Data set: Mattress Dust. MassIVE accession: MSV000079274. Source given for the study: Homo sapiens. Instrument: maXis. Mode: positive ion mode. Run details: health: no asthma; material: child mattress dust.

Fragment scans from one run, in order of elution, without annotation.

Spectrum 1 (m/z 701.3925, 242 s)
700.356 2
701.392 100

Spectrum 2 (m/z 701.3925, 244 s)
701.391 100

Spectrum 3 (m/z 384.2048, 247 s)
384.205 100

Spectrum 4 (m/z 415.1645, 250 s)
153.023 6
171.034 6
191.038 3
209.049 30
210.054 4
227.060 92
228.062 14
245.070 100
246.075 16
263.081 41
264.085 8
281.090 4
415.164 6

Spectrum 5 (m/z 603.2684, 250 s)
209.048 9
227.060 43
228.064 3
245.070 57
246.074 6
247.074 3
263.080 42
264.084 5
397.158 4
413.187 2
415.164 100
416.167 26
417.167 6
433.172 6

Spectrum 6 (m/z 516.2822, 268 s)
144.079 7
513.772 4
516.281 100

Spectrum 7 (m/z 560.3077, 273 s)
133.085 5
177.111 5
557.295 8
560.311 100

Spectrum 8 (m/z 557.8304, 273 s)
133.086 80
177.112 100

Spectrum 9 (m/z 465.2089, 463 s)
365.146 4
385.293 100
386.296 23
401.167 7
419.177 14
420.187 5
421.176 4
437.186 5
442.154 3

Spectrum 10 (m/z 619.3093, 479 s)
499.362 9
500.365 4
539.351 4
619.311 100

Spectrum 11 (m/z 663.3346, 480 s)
543.384 6
544.390 4
661.403 6
663.337 100

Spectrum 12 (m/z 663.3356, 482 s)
543.385 7
661.396 12
663.334 100
